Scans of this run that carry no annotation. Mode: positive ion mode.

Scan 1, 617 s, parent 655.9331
655.9302:999 653.4626:757 652.9673:500 652.7656:330 652.7208:378 652.6794:556 652.4543:870 634.9263:258 614.0728:209 610.9702:274 599.2585:201 587.9196:218 541.3409:225 494.1179:234 487.9499:225 478.2621:218 366.2315:193 359.9077:266 341.1528:209 310.1999:258 306.8652:322 286.1859:193 282.9235:330 263.1352:218 233.0765:209 157.0355:282 135.0026:322 124.0767:242

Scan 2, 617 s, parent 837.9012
837.9092:999 836.3107:110 836.2659:83 835.9094:96 835.5737:115 835.1039:62 834.9096:83 834.5972:76 834.2596:102 834.2216:98 833.9203:210 833.5698:240 829.5797:62 818.5580:96 818.2172:89 815.0047:62 808.8923:62 796.0316:64 790.1893:68 789.5651:64 770.8199:70 740.8431:125 740.1832:79 725.5529:68 725.5004:89 407.2658:70 403.9494:64 359.2024:64 173.0795:140 163.9315:59 163.1316:66 158.9621:91

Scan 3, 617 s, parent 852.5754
852.5756:999 851.0427:64 850.9195:162 850.5954:94 849.5944:174 849.2400:64 849.1226:61 848.8163:50 848.2430:174 824.6050:57 823.2263:56 803.5555:71 798.8518:71 798.5259:52 775.8526:64 774.2000:63 762.5035:49 745.1782:75 633.4579:59 613.2012:59 597.3890:47 511.3449:57 383.2510:47 340.7192:52 313.1962:49 253.1394:57 195.1472:47 117.0874:50 101.0966:52

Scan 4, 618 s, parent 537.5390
537.5346:477 535.9168:51 535.3198:39 535.2377:62 534.3397:48 517.8848:46 508.8073:41 489.7987:131 479.3248:62 475.0046:39 453.7820:48 425.1799:41 403.0415:69 366.9980:41 362.2496:39 344.8173:44 314.3185:51 308.8108:41 299.2981:113 298.9886:44 287.0401:39 284.2824:44 283.2814:200 282.3478:64 282.2783:999 281.2961:97 280.3439:85 254.9385:46 226.9987:44 217.1147:85 216.0531:58 191.0163:41 183.0618:62 169.0023:71 127.1462:71 124.0853:41

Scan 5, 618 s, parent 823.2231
823.2281:999 821.6077:47 821.4695:64 820.8890:77 819.5517:282 819.2222:200 818.9013:113 818.8550:74 804.2108:69 803.8750:67 803.5433:65 790.4598:60 774.8681:50 774.5452:81 774.1940:88 769.5753:47 769.5030:47 726.4999:55 677.4384:69 503.3230:45 404.3040:48 401.2888:50 253.1492:86

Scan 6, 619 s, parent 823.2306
823.2194:999 821.5794:86 821.2058:68 820.6346:68 820.5691:75 820.2187:175 820.0810:137 819.8892:107 819.5519:264 819.2299:555 818.9014:332 818.8265:93 803.8759:177 803.5357:173 775.0857:77 774.5352:96 770.4092:91 769.2122:71 759.5087:73 740.8251:75 728.5010:91 726.1767:73 725.8414:146 683.8890:75 611.8866:89 506.6703:80 504.3403:80 416.2715:82 324.2136:75 316.8841:71 315.8960:82 243.0883:71 102.1004:80 83.0881:68

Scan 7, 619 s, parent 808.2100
808.2215:846 806.5816:141 805.5441:126 805.2147:277 804.8911:218 804.5467:999 804.2119:930 803.8793:592 789.8864:97 789.5388:103 789.2095:69 788.8754:139 784.8773:103 784.5943:71 782.1554:67 781.5814:80 764.4882:105 758.8455:76 755.1776:132 744.8502:76 680.1616:69 641.5303:82 563.3815:73 561.0513:86 479.3192:71 408.7373:65 371.1926:65 289.1687:84 177.1585:76 173.0790:67 147.1162:73

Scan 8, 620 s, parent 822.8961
822.8865:999 821.2163:119 820.5769:131 820.2256:199 819.5861:272 819.2335:394 818.8842:394 818.7503:78 818.5541:280 804.2172:81 803.8741:161 789.1948:81 774.5373:144 760.7477:83 754.4933:98 735.4777:88 726.5148:81 726.1683:119 725.4926:229 485.3348:83 472.3420:96 455.9741:81 401.0257:81 302.9398:93 194.1255:106 179.1310:83

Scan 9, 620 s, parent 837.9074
837.9028:999 835.9390:50 835.5773:85 834.5857:45 834.2659:74 833.9062:54 833.5618:88 798.2253:52 789.8705:88 789.5483:57 788.8815:49 783.5480:59 778.5195:71 774.8472:45 760.8519:60 759.8267:42 759.5209:124 759.0236:46 750.1401:40 740.8395:73 725.8263:54 603.4155:56 567.3694:50 559.5047:46 497.8085:47 366.7440:45 285.8468:59 173.0839:91 115.0732:45 97.0641:53

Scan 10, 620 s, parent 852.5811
852.5762:999 851.0769:80 850.9190:71 850.5984:109 850.0945:101 849.9015:90 849.5972:149 848.5884:115 848.2347:78 839.2549:71 827.5286:73 803.5406:76 794.2067:71 793.8894:84 793.5626:105 793.5270:78 789.2136:71 781.0591:63 779.1752:61 761.0303:61 741.1662:67 726.1636:126 725.8239:166 714.9761:67 660.4326:69 563.3647:82 535.6980:69 503.3116:65 461.2850:65 395.0085:57 339.8897:71 322.2023:63 168.0396:86 115.0105:69

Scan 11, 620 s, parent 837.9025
837.9058:999 836.0940:51 835.9130:73 835.5706:55 834.8327:42 834.5524:105 833.9922:49 833.8882:150 833.5500:86 823.9738:49 820.5594:39 818.2218:51 793.5514:55 779.5432:48 778.2023:59 774.0011:62 759.8533:59 756.8044:45 744.8506:56 725.5013:98 677.4235:39 668.1154:43 621.4213:43 613.8877:45 533.3935:42 447.2930:44 435.2787:54 423.7573:41 393.2614:44 340.2279:38 273.1799:51 257.0739:41 173.0807:100

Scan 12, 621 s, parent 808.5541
808.5519:999 806.5656:120 805.5562:77 805.2237:150 804.9564:44 804.8865:204 804.7136:46 804.5457:521 804.2170:177 801.2457:50 790.2019:41 789.2015:97 788.8695:124 788.5394:41 783.5363:61 759.5187:46 680.4683:66 644.9216:47 559.5289:46 547.8712:67 496.3395:46 477.3015:46 385.2737:46 299.7319:50

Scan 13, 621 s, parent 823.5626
823.5643:999 821.5589:117 820.5606:50 819.8982:87 819.5560:53 819.2263:122 804.2790:62 803.8735:97 794.1857:55 793.8722:70 787.2312:56 785.1641:53 770.1852:123 766.8643:50 760.5211:73 753.0145:67 726.5026:67 726.1639:70 725.5153:56 691.8479:52 670.4539:50 503.2697:52 398.2891:69 380.2441:84 373.2201:48 331.2104:50 217.1741:76 215.1525:56 117.0901:84

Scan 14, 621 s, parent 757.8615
756.1860:91 756.0385:176 755.8431:178 755.5140:412 755.1801:999 754.9172:103 754.8421:487 754.5142:111 754.0065:172 753.7747:113 740.1869:85 740.1468:71 725.5115:71 714.7127:89 707.0974:81 706.4807:79 625.4167:89 592.9510:75 525.8550:109 431.2896:123 371.2421:95 318.8914:79 285.8449:73 267.1731:71 196.1356:77 195.1011:75 172.1093:73

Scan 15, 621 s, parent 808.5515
808.5475:999 806.5520:201 805.5504:140 805.2228:137 804.8908:147 804.5538:301 804.2156:233 803.8785:38 796.5162:38 789.2129:65 774.1837:39 764.0389:36 759.5283:65 755.1779:41 744.5062:83 737.5051:35 725.8214:59 725.4938:38 676.7759:44 495.3565:35 490.3031:39 461.2807:36 318.8961:39 267.1768:67 207.0614:35 117.0924:42 107.9778:36

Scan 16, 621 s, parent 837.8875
836.1027:620 835.9250:999 835.5821:815 834.5670:528 834.2372:379 833.8818:815 833.5809:804 829.2773:494 826.2037:379 819.6319:494 818.8885:528 816.2057:402 790.2148:402 788.9080:494 779.6168:540 760.8629:356 760.2232:413 745.1863:402 740.1769:390 726.2791:345 725.4899:769 721.0530:528 683.9740:356 681.4493:345 601.4046:356 545.3666:356 374.7387:345 173.0833:826

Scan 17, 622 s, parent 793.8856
793.8792:804 792.2272:233 791.5695:158 791.2034:85 791.0703:99 790.5516:306 790.2081:716 790.0578:160 789.9677:87 789.8715:999 789.5400:382 774.5325:94 774.2017:464 741.1599:99 740.8396:125 740.4999:323 740.1849:130 736.5031:108 735.5012:87 735.1611:99 725.8255:108 700.7766:90 613.8870:108 571.0312:87 565.3046:87 492.9677:90 487.3294:99 341.2742:94 306.8721:90 281.8665:132 157.1223:106

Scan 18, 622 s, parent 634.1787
634.1807:999 632.2281:127 631.9486:150 631.4734:323 631.4380:312 631.3013:191 630.9470:167 630.6631:162 630.4631:329 577.3921:144 568.8326:127 567.0154:121 560.5404:162 552.3522:185 505.5587:162 483.3076:167 420.7881:254 409.7608:127 384.9448:150 295.1141:121 266.3021:121 265.9536:271 261.1629:185 259.9652:167 257.8312:220 222.0620:127 216.9689:179 215.1011:127 156.9907:133 140.9633:214 101.0662:156

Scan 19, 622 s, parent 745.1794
745.1800:999 743.5267:35 743.5013:30 743.2369:27 742.7487:29 742.5150:48 742.1525:25 741.8575:58 741.5118:88 741.1728:87 740.8376:86 726.5075:27 726.1564:35 725.8298:126 725.4996:89 692.4423:26 679.4507:42 525.8550:23 467.3097:30 432.2972:24 421.9535:24 409.2647:24 325.2234:44 267.1808:25 175.1334:34 118.0952:29 81.0342:26

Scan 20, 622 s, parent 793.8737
793.8795:999 792.3406:135 792.2139:189 791.2126:122 790.8730:171 790.5353:156 790.2060:337 789.8746:890 789.5826:93 789.5329:340 789.1998:174 774.8673:236 774.5295:197 774.2039:213 749.4356:91 740.8445:143 740.5024:257 740.1660:140 736.0339:117 726.5027:127 725.5044:169 721.4276:99 711.7465:96 524.3508:88 482.0958:93 352.2333:91 339.9019:138 233.1761:99

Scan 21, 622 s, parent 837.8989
837.9014:999 836.3566:61 836.2488:187 836.0890:88 835.9178:90 835.5754:145 835.5007:61 835.0940:76 834.5760:132 834.2461:113 833.8986:113 833.5856:76 807.0688:82 797.2939:128 782.1703:76 759.8508:99 759.5067:71 732.5019:65 716.1408:71 642.4288:92 639.4257:63 632.0880:90 559.5233:71 546.8414:61 519.8179:63 327.2153:69 311.1924:63 302.1933:67 173.0759:92 101.1038:88

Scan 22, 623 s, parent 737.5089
735.8334:699 735.4981:835 735.4474:288 735.1719:999 734.0112:270 733.5264:546 720.7814:282 711.1671:223 699.9872:223 670.4910:229 649.9273:217 620.3863:282 603.4037:317 583.3851:235 555.3729:253 525.8613:235 495.3127:217 447.2537:229 438.7936:329 438.2904:212 389.2486:405 387.9468:229 289.0993:206 233.1741:435 227.8037:329 215.1453:411

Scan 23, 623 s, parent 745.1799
745.1780:999 743.5038:57 743.2571:20 743.1957:36 742.8522:23 742.5161:20 741.5031:92 741.1730:142 740.8474:27 740.5847:23 740.5093:20 726.4954:32 726.1667:89 725.8306:48 725.4911:54 679.4695:18 496.3257:18 438.2835:20 402.9460:20 389.2527:21 307.7005:26 306.2076:20 302.2055:20 224.1702:21 81.0327:23

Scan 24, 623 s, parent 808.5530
808.5526:999 806.9072:90 806.5580:66 806.2091:46 806.0589:59 805.5668:78 804.8818:66 804.5554:145 789.5376:41 789.2004:38 788.7357:43 785.5422:58 774.5208:49 763.0010:38 760.5137:53 759.5141:116 751.1910:37 740.8446:39 726.1641:63 725.8365:56 711.1533:41 514.8835:43 416.8543:41 389.2601:39 351.2372:43 286.8519:36 81.0315:60

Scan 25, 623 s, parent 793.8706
793.8782:882 792.2311:77 791.5521:148 790.5331:106 790.2051:325 789.8749:999 789.5375:228 789.3618:73 774.8625:157 774.5320:137 774.1963:239 760.1743:73 740.1721:115 625.0573:99 569.3418:71 524.3550:77 437.7805:97 429.2797:122 415.9420:108 336.7227:82 310.8623:77 267.8330:73 217.0996:75 195.1490:77 175.1356:170 175.1017:80 161.1203:71 117.0935:106 99.0794:164

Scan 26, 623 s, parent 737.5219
735.9951:216 735.8267:738 735.4952:783 735.1539:944 734.8381:999 734.5501:201 734.0209:693 733.5245:211 681.9709:201 669.9486:216 621.4321:261 619.4434:186 554.3778:226 524.3369:251 502.0199:186 485.9818:206 468.3316:216 467.3084:422 466.2990:221 437.2686:246 431.2708:231 389.2514:216 325.2281:191 324.8950:236 306.2055:316 272.1773:186 186.1245:216 175.1270:201 157.1062:271 117.0900:211 116.9086:211 79.0671:191

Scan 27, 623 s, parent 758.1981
758.1975:341 756.5162:351 756.0443:407 755.5119:472 755.3940:158 755.2377:248 755.1910:655 754.8466:999 754.5400:200 754.2740:207 740.8473:217 740.4976:251 707.8138:145 703.6722:134 564.3746:148 554.8715:179 547.3735:145 489.3148:141 409.7681:165 389.2465:134 317.8890:155 313.1936:193 248.1622:134 108.0854:186 101.0919:179

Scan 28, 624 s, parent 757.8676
757.8594:357 756.1738:199 756.0470:208 755.8472:304 755.7589:202 755.5212:480 755.1750:999 754.8429:553 754.5093:417 754.2603:238 754.1646:238 754.0300:480 753.7820:189 743.3911:182 737.5048:182 634.4276:142 496.8388:159 447.3085:149 389.2483:182 383.7820:152 313.1935:162 175.1350:162

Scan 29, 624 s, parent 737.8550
736.1610:303 735.8243:517 735.4933:432 735.1653:999 734.8271:393 734.5940:258 725.7385:202 718.4839:230 692.9573:208 680.4740:236 679.4677:270 621.4217:236 563.3816:298 525.8692:264 487.3230:281 467.3138:404 447.3090:247 438.2793:270 342.2274:219 305.8723:348 267.1944:275 248.1669:477 159.1344:236 117.0913:303

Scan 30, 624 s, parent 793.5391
793.5437:552 791.8885:127 790.8832:104 790.5452:131 790.2056:225 789.8677:688 789.7637:60 789.5373:999 789.2053:207 774.8666:129 774.5256:134 774.1830:145 769.9066:60 768.8206:60 753.2571:74 744.8343:72 740.5065:118 740.1771:108 738.5060:106 684.9443:65 526.3712:67 473.9778:72 438.3057:58 431.2632:80 329.9200:92 322.7178:62 175.1389:76 157.1182:62 99.0771:60

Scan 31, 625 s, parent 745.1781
745.1781:999 743.5264:78 743.3968:22 743.2021:29 742.8726:21 741.8545:23 741.5111:77 741.1775:96 737.8583:23 737.4940:22 726.1655:34 725.8328:98 725.4977:63 603.4118:19 583.4022:19 525.3516:23 445.2756:18 438.7919:25 409.2688:22 380.2489:17 286.8600:25 215.1475:24 175.1326:28 117.0889:36

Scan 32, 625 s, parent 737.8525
735.8327:426 735.4980:999 735.1625:894 734.8276:765 734.5402:500 734.0219:481 719.8300:240 703.4618:216 696.7266:210 603.3979:234 554.3688:240 505.3336:438 467.8101:426 467.3217:351 447.2912:327 438.7981:259 438.2881:290 389.2441:253 389.1035:222 380.2415:358 342.7236:216 305.8593:259 267.1743:469 264.1957:247 247.8413:247 244.1864:216 117.0910:228

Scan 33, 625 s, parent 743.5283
743.5182:54 741.5132:108 741.1804:338 741.1144:36 741.0323:41 740.8375:494 740.5075:999 740.3622:35 740.2286:57 740.1716:584 739.5417:65 738.4902:42 725.8348:78 725.4981:81 721.4028:56 604.4243:36 503.3234:45 467.3021:44 384.2702:35 351.2360:37 325.2156:51 273.7109:52 233.1743:34 117.0900:34

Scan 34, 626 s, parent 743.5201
741.8231:61 741.5025:202 741.1758:247 740.8394:707 740.7362:61 740.5057:999 740.2498:111 740.1693:887 739.8380:75 739.4907:48 738.5160:43 737.8569:63 737.4971:65 726.1578:64 725.8376:132 725.4958:114 681.4808:46 679.4611:57 612.4019:44 603.4073:48 524.8100:61 448.2997:63 447.2948:44 438.2808:56 387.2283:73 378.2170:43 286.8637:50 233.1723:64 108.0827:68 99.0837:48

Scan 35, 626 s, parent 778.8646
778.8684:244 777.0419:46 776.1946:52 776.1549:50 775.8651:111 775.5317:312 775.1963:726 775.0063:36 774.8661:999 774.6362:55 774.5277:227 774.2225:46 760.1903:85 759.8592:112 759.5137:107 736.4984:39 727.5052:54 726.8363:32 726.5007:40 726.1600:90 725.8307:77 725.4846:31 718.4712:31 562.3970:46 554.3620:34 525.3514:52 467.3052:47 373.2332:37 344.3396:33 186.1248:39 175.1329:48 127.0408:32

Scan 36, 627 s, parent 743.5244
741.8428:117 741.5168:85 741.1767:186 741.0435:86 740.8358:839 740.5085:999 740.1721:959 739.9739:70 739.9147:74 736.5526:69 736.4783:70 735.2594:120 727.9335:67 725.8444:80 725.4871:138 679.4614:88 663.2709:67 554.3671:78 524.5978:64 496.3346:86 473.9809:106 447.3031:77 409.2639:91 389.2063:66 341.2189:67 331.2048:80 291.2172:77 248.1833:69 195.1462:104 166.1273:83 108.0891:74

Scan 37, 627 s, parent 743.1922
743.1819:86 741.5093:195 741.1722:315 740.8481:783 740.5047:999 740.4221:71 740.1738:704 739.9939:61 739.8368:130 739.5100:88 737.8534:105 737.5166:109 737.4716:70 726.4843:66 726.1368:70 725.4946:197 679.4665:69 563.3692:71 467.3075:109 383.2566:66 363.9206:70 306.2079:62 273.1920:105 117.0917:60 115.0727:58 99.0764:83

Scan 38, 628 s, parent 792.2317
792.2207:75 790.5312:84 790.2111:278 790.0353:73 789.8797:317 789.5396:833 789.2018:999 788.9680:63 788.8698:848 788.1919:131 786.0565:56 774.5275:57 774.1978:45 757.5161:47 736.8287:43 728.9641:52 576.3998:41 553.3577:69 493.6874:49 412.9423:45 307.9555:43 157.1198:52

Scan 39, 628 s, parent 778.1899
778.1972:130 776.5416:52 776.1874:44 775.8683:81 775.5405:148 775.1974:402 775.0248:31 774.8618:966 774.5275:999 774.1920:722 774.0913:27 772.3561:43 772.2659:38 759.8536:91 759.5048:51 733.4650:25 726.1602:40 725.8438:42 725.5021:55 649.4424:28 619.4028:31 365.2473:24 325.2350:29 309.1747:25 195.1513:24 82.9330:25

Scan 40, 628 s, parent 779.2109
779.2007:999 777.5409:149 776.5477:73 776.5106:100 776.0615:104 775.8698:168 775.5337:356 775.1984:841 774.8766:213 774.5189:93 760.8721:66 760.1807:183 759.8529:224 759.5193:120 729.8152:61 726.1649:106 725.8297:131 725.4934:127 682.2047:70 571.8516:84 547.3384:59 524.3295:77 508.0149:72 461.3138:68 460.9749:59 398.2762:64 380.7415:66 378.1919:63 228.8207:73 175.1357:118
